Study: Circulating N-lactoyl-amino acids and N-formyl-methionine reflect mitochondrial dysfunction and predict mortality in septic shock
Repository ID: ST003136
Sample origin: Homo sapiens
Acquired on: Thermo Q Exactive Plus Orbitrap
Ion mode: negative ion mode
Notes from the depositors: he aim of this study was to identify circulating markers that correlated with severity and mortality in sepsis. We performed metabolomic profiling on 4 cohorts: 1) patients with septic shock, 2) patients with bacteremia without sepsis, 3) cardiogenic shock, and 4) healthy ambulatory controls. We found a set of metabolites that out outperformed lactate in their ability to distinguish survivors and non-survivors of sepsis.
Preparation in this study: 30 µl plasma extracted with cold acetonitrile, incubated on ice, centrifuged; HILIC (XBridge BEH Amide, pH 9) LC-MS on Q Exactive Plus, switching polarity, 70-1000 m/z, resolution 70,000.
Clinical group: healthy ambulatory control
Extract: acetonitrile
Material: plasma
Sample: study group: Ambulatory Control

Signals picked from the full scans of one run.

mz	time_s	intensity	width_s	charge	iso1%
359.177	302	2.6e5	8	-	-
413.145	302	2.2e5	10	-	-
309.088	302	2.0e5	6	-	-
160.061	302	1.9e5	9	-	-
115.053	302	1.7e5	7	-	-
312.086	302	1.6e5	5	-	-
219.046	302	1.5e5	15	-	-
160.007	302	1.5e5	10	-	-
112.040	302	1.3e5	20	-	-
298.160	302	1.1e5	12	-	-
231.099	302	1.1e5	5	-	-
302.155	302	9.9e4	9	-	-
122.025	302	7.9e4	54	-	-
299.136	303	8.6e5	6	-	-
287.052	303	8.2e5	6	-	-
366.151	303	8.0e5	9	1	11
75.000	303	7.5e5	3	-	-
356.102	303	7.3e5	9	1	19
362.122	303	6.1e5	8	-	-
173.093	303	5.7e5	7	-	-
111.020	303	4.9e5	8	-	-
73.020	303	4.7e5	5	-	-
132.067	303	3.4e5	7	-	-
215.022	303	3.1e5	7	-	-
296.135	303	1.9e5	9	-	-
215.010	303	1.7e5	256	-	-
203.067	303	1.6e5	6	-	-
243.124	303	1.4e5	7	-	-
74.007	303	1.4e5	8	-	-
263.012	303	1.2e5	8	-	-
415.161	303	8.9e4	8	-	-
128.010	303	8.3e4	17	-	-
448.213	303	7.9e4	8	-	-
81.953	303	6.3e4	6	-	-
201.113	305	6.8e5	6	-	-
364.161	305	5.0e5	9	1	26
356.158	305	4.2e5	6	-	-
199.098	305	4.2e5	6	-	-
370.181	305	4.0e5	10	-	-
253.081	305	3.9e5	5	-	-
132.038	305	3.6e5	5	-	-
264.072	305	2.5e5	8	-	-
185.057	305	2.3e5	6	-	-
217.048	305	2.3e5	8	-	-
118.037	305	2.2e5	5	-	-
156.067	305	2.0e5	6	-	-
135.000	305	1.7e5	9	-	-
340.071	305	1.7e5	13	-	-
99.020	305	1.3e5	70	-	-
217.019	305	1.1e5	8	-	-
110.025	305	8.6e4	20	-	-
334.127	305	7.6e4	7	-	-
132.020	305	6.4e4	45	-	-
126.031	305	6.3e4	10	-	-
269.088	306	6.1e5	12	-	-
185.066	306	5.3e5	10	-	-
147.030	306	3.6e5	10	-	-
113.020	306	2.9e5	13	-	-
401.697	306	2.9e5	6	2	36
327.100	306	2.6e5	15	1	36
394.135	306	2.4e5	10	-	-
270.092	306	2.1e5	10	-	-
259.013	306	1.9e5	13	-	-
246.981	306	1.6e5	14	-	-
346.091	306	1.3e5	10	-	-
123.053	306	1.1e5	9	-	-
192.088	306	1.1e5	16	-	-
179.074	306	8.9e4	8	-	-
90.010	306	6.6e4	58	-	-
145.062	307	4.3e5	12	-	-
318.114	307	3.3e5	8	-	-
321.080	307	2.7e5	15	-	-
311.666	307	2.3e5	6	-	-
133.051	307	2.1e5	5	-	-
404.707	307	1.8e5	7	-	-
325.126	307	1.7e5	6	-	-
558.211	307	1.5e5	16	-	-
119.030	307	1.4e5	9	-	-
179.048	308	7.5e5	13	-	-
163.025	308	4.4e5	22	-	-
216.099	308	4.4e5	5	-	-
278.118	308	4.4e5	12	-	-
112.017	308	4.0e5	8	-	-
312.094	308	3.8e5	7	-	-
407.096	308	3.5e5	12	-	-
112.986	308	3.0e5	5	-	-
179.045	308	2.8e5	13	-	-
129.019	308	2.7e5	26	-	-
128.005	308	2.5e5	12	-	-
178.977	308	2.0e5	10	-	-
184.993	308	2.0e5	10	-	-
401.076	308	2.0e5	13	-	-
331.146	308	1.9e5	7	-	-
125.053	308	1.8e5	12	-	-
307.084	308	1.5e5	13	-	-
181.009	308	1.5e5	17	-	-
313.105	308	9.4e4	10	-	-
159.077	309	6.9e5	6	-	-
364.137	309	5.4e5	10	-	-
553.189	309	5.1e5	16	1	22
275.108	309	4.6e5	12	-	-
156.027	309	4.5e5	14	-	-
272.098	309	4.4e5	12	-	-
162.059	309	4.3e5	5	-	-
171.066	309	4.0e5	6	-	-
311.110	309	3.7e5	5	-	-
237.092	309	3.1e5	13	-	-
267.079	309	2.9e5	13	-	-
317.130	309	2.5e5	5	-	-
271.067	309	2.5e5	14	-	-
86.052	309	2.3e5	9	-	-
205.052	309	2.0e5	13	-	-
225.054	309	1.9e5	17	-	-
303.112	309	1.9e5	9	-	-
133.014	309	1.8e5	20	-	-
202.120	309	1.8e5	6	-	-
96.009	309	1.6e5	96	-	-
113.993	309	1.5e5	12	-	-
111.009	309	1.4e5	13	-	-
339.141	309	1.3e5	6	-	-
116.026	309	1.2e5	12	-	-
329.109	309	1.2e5	9	-	-
158.034	309	1.2e5	5	-	-
174.037	309	1.1e5	8	-	-
134.977	309	1.1e5	13	-	-
97.030	310	8.3e5	10	-	-
76.040	310	6.9e5	13	-	-
115.040	310	6.1e5	13	-	-
163.061	310	5.8e5	7	-	-
102.046	310	5.7e5	12	-	-
225.062	310	5.2e5	12	1	17
370.156	310	5.0e5	10	-	-
231.082	310	4.8e5	12	-	-
227.079	310	4.5e5	12	-	-
77.016	310	4.5e5	14	-	-
117.033	310	4.5e5	12	-	-
107.035	310	4.1e5	10	-	-
135.048	310	3.8e5	10	-	-
110.045	310	3.8e5	12	-	-
261.059	310	3.6e5	14	-	-
81.035	310	3.5e5	10	-	-
120.057	310	3.5e5	13	-	-
152.056	310	3.3e5	12	-	-
120.045	310	2.9e5	10	-	-
169.070	310	2.6e5	10	-	-
153.059	310	2.6e5	13	-	-
377.146	310	2.5e5	14	-	-
84.009	310	2.5e5	13	-	-
409.114	310	2.4e5	5	-	-
378.140	310	2.3e5	15	-	-
114.992	310	1.9e5	12	-	-
99.028	310	1.9e5	9	-	-
91.059	310	1.8e5	10	-	-
153.092	310	1.7e5	6	-	-
565.229	310	1.6e5	14	-	-
130.041	310	1.6e5	9	-	-
207.051	310	1.6e5	14	-	-
107.042	310	1.5e5	9	-	-
381.150	310	1.5e5	15	-	-
277.033	310	1.2e5	8	-	-
138.056	310	1.1e5	7	-	-
283.103	310	1.0e5	7	-	-
309.132	310	1.0e5	6	-	-
210.071	310	1.0e5	10	-	-
387.122	310	9.2e4	8	-	-
178.072	310	8.8e4	16	-	-
289.124	310	8.2e4	6	-	-
99.009	312	7.6e5	12	-	-
141.067	312	5.4e5	5	-	-
321.130	312	4.4e5	6	-	-
559.209	312	4.1e5	16	-	-
99.045	312	4.1e5	12	-	-
327.150	312	3.1e5	6	-	-
567.317	312	2.8e5	5	-	-
88.040	312	2.1e5	6	-	-
282.084	312	2.1e5	6	-	-
186.077	312	1.8e5	16	-	-
425.142	312	1.6e5	5	-	-
151.059	312	1.5e5	10	-	-
158.046	312	1.1e5	8	-	-
235.020	312	1.0e5	10	-	-
113.989	312	8.9e4	9	-	-
127.051	312	8.3e4	8	-	-
230.086	312	7.5e4	6	-	-
138.067	312	7.5e4	8	-	-
199.170	312	5.9e4	16	-	-
153.017	313	6.1e5	14	-	-
85.005	313	6.0e5	23	-	-
117.019	313	5.2e5	12	-	-
504.136	313	4.5e5	4	-	-
217.108	313	3.7e5	5	-	-
282.120	313	3.5e5	4	-	-
510.156	313	3.5e5	4	-	-
288.140	313	3.3e5	5	-	-
201.038	313	2.2e5	12	-	-
277.087	313	2.1e5	14	-	-
293.176	313	1.9e5	19	-	-
215.068	313	1.7e5	6	-	-
552.192	313	1.6e5	16	-	-
162.041	313	1.5e5	5	-	-
76.028	313	1.4e5	10	-	-
204.051	313	1.4e5	12	-	-
389.085	313	1.4e5	13	-	-
171.027	313	1.1e5	16	-	-
226.083	313	1.1e5	8	-	-
139.043	313	8.4e4	6	-	-
321.113	314	7.6e5	9	-	-
259.077	314	7.5e5	15	-	-
253.057	314	7.3e5	15	-	-
223.020	314	7.2e5	17	-	-
142.020	314	5.6e5	34	1	17
130.051	314	3.6e5	10	-	-
127.001	314	3.5e5	15	-	-
661.329	314	3.3e5	5	-	-
463.125	314	2.6e5	5	-	-
547.169	314	2.3e5	15	-	-
91.004	314	2.0e5	13	-	-
310.114	314	1.4e5	5	-	-
211.061	314	1.1e5	8	-	-
199.007	314	1.1e5	20	-	-
146.025	314	8.8e4	28	-	-
305.023	315	3.5e5	5	-	-
319.067	315	2.1e5	5	-	-
275.054	315	1.5e5	6	-	-
176.056	315	1.3e5	4	-	-
166.984	315	1.1e5	7	-	-
100.004	315	8.3e4	11	-	-
122.024	315	7.4e4	6	-	-
283.030	315	7.0e4	7	-	-
284.145	316	6.7e5	5	-	-
271.006	316	6.2e5	6	-	-
618.277	316	6.2e5	6	1	27
189.003	316	6.1e5	6	-	-
624.296	316	4.6e5	5	-	-
353.009	316	4.1e5	4	-	-
256.094	316	3.0e5	4	-	-
278.070	316	2.7e5	6	-	-
286.025	316	2.7e5	5	-	-
158.082	316	1.8e5	5	-	-
264.035	316	1.3e5	6	-	-
126.020	316	9.9e4	9	-	-
90.010	316	9.8e4	14	-	-
156.001	316	6.7e4	6	-	-
96.021	317	7.2e5	6	-	-
124.015	317	6.8e5	5	-	-
353.105	317	6.4e5	5	-	-
183.029	317	5.2e5	6	-	-
245.043	317	2.6e5	5	-	-
117.929	317	1.9e5	7	-	-
427.124	317	1.6e5	6	-	-
114.934	317	1.1e5	8	-	-
92.026	317	1.1e5	15	-	-
195.051	317	7.9e4	5	-	-
96.970	317	7.6e4	6	-	-
111.031	317	7.1e4	12	-	-
157.087	317	4.6e4	8	-	-
128.072	317	4.3e4	11	-	-
329.099	319	7.8e5	6	-	-
200.986	319	4.1e5	7	-	-
278.981	319	3.9e5	5	-	-
142.051	319	2.8e5	6	-	-
187.098	319	2.2e5	5	-	-
181.001	319	1.8e5	7	-	-
87.020	319	1.7e5	6	-	-
112.999	319	1.4e5	8	-	-
243.124	319	1.2e5	11	-	-
122.036	319	4.7e4	6	-	-
373.005	320	8.4e5	4	-	-
211.028	320	3.5e5	7	-	-
191.020	320	3.0e5	11	-	-
322.083	320	2.5e5	5	-	-
328.103	320	2.5e5	5	-	-
209.067	320	1.4e5	5	-	-
109.041	320	1.0e5	15	-	-
105.019	321	5.7e5	4	-	-
365.140	321	4.3e5	5	-	-
264.998	321	2.4e5	7	-	-
283.264	321	8.8e4	12	-	-
157.062	322	3.8e5	5	-	-
236.861	322	2.2e5	4	-	-
334.839	322	1.2e5	5	-	-
106.041	322	6.0e4	6	-	-
312.823	322	5.4e4	12	-	-
269.088	323	1.8e5	4	-	-
253.093	323	1.1e5	6	-	-
244.113	323	1.1e5	7	-	-
94.005	323	4.6e4	11	-	-
102.038	323	4.2e4	8	-	-
200.033	325	7.6e5	5	-	-
343.074	325	6.9e5	5	-	-
187.001	325	3.8e5	10	-	-
190.011	325	3.5e5	8	-	-
277.033	325	1.9e5	5	-	-
435.031	325	1.8e5	6	-	-
441.051	325	1.6e5	5	-	-
168.991	325	1.5e5	6	-	-
238.093	325	1.4e5	8	-	-
283.053	325	1.3e5	6	-	-
212.033	325	1.3e5	5	-	-
217.012	325	8.3e4	6	-	-
221.025	325	7.8e4	5	-	-
215.015	325	6.1e4	6	-	-
110.036	325	5.6e4	7	-	-
375.010	325	4.2e4	5	-	-
336.971	326	7.3e5	10	-	-
238.994	326	4.7e5	9	-	-
240.952	326	2.0e5	8	-	-
411.913	326	1.3e5	13	-	-
435.951	326	1.0e5	6	-	-
742.778	326	9.5e4	6	-	-
630.902	326	7.8e4	5	-	-
102.064	326	6.5e4	13	-	-
141.955	326	6.1e4	19	-	-
590.812	326	4.6e4	7	-	-
157.013	327	5.1e5	9	-	-
132.946	327	4.0e5	16	-	-
648.854	327	3.7e5	9	-	-
532.925	327	2.2e5	8	-	-
436.946	327	1.4e5	5	-	-
201.017	327	1.3e5	14	-	-
391.896	327	1.2e5	14	-	-
113.001	327	1.1e5	10	-	-
296.918	327	6.8e4	14	-	-
118.051	327	5.7e4	7	-	-
588.834	328	8.2e5	9	1	18
338.929	328	4.6e5	13	1	15
552.896	328	4.0e5	7	-	-
882.765	328	3.0e5	8	1	39
436.906	328	2.7e5	9	-	-
606.864	328	1.9e5	9	-	-
293.919	328	1.6e5	8	-	-
435.904	328	1.6e5	8	-	-
534.883	328	1.4e5	9	-	-
356.923	328	1.2e5	8	-	-
533.882	328	1.2e5	8	-	-
159.973	328	1.1e5	19	-	-
338.969	328	9.7e4	13	-	-
644.800	328	9.5e4	13	-	-
239.951	328	7.1e4	6	-	-
934.099	328	4.6e4	5	-	-
784.788	329	6.9e5	7	1	24
490.857	329	6.7e5	16	1	13
356.940	329	6.5e5	10	-	-
550.878	329	6.4e5	8	1	13
454.919	329	6.1e5	8	1	12
433.906	329	5.4e5	8	-	-
97.977	329	5.0e5	15	-	-
434.948	329	4.7e5	9	-	-
604.866	329	4.3e5	8	-	-
237.953	329	4.0e5	12	-	-
354.924	329	4.0e5	14	-	-
256.947	329	3.8e5	16	-	-
160.993	329	2.9e5	14	-	-
842.830	329	2.6e5	7	-	-
116.978	329	2.4e5	19	-	-
143.970	329	2.4e5	10	-	-
650.851	329	2.3e5	12	-	-
205.989	329	2.2e5	7	-	-
108.013	329	2.1e5	5	-	-
531.883	329	2.1e5	8	-	-
158.069	329	2.0e5	13	-	-
980.742	329	1.8e5	7	-	-
122.960	329	1.7e5	13	-	-
214.955	329	1.7e5	16	-	-
844.828	329	1.6e5	10	-	-
650.876	329	1.6e5	8	-	-
690.809	329	1.1e5	7	-	-
982.736	329	1.1e5	8	-	-
748.850	329	1.0e5	9	-	-
489.873	329	9.6e4	8	-	-
71.878	329	9.3e4	6	-	-
629.861	329	8.7e4	8	-	-
438.905	329	8.6e4	9	-	-
328.900	329	8.6e4	12	-	-
352.723	329	8.0e4	5	-	-
394.896	329	5.7e4	7	-	-
160.968	330	2.6e5	17	-	-
187.109	330	2.4e5	5	-	-
155.924	330	1.9e5	16	-	-
171.006	330	1.6e5	13	-	-
412.907	330	1.4e5	9	-	-
134.944	330	1.4e5	16	-	-
510.885	330	1.1e5	9	-	-
649.856	330	6.0e4	10	-	-
258.945	330	5.8e4	15	-	-
577.925	331	6.6e5	6	1	13
678.912	331	4.9e5	6	-	-
93.055	331	4.2e5	6	-	-
260.065	331	3.8e5	5	-	-
609.962	331	3.5e5	5	-	-
187.997	331	3.1e5	5	-	-
538.924	331	3.1e5	5	-	-
675.902	331	2.8e5	5	-	-
513.983	331	2.5e5	5	-	-
484.938	331	2.5e5	5	-	-
257.055	331	2.2e5	5	-	-
535.915	331	2.1e5	3	-	-
718.847	331	2.0e5	6	-	-
442.946	331	1.8e5	3	-	-
88.013	331	1.5e5	7	-	-
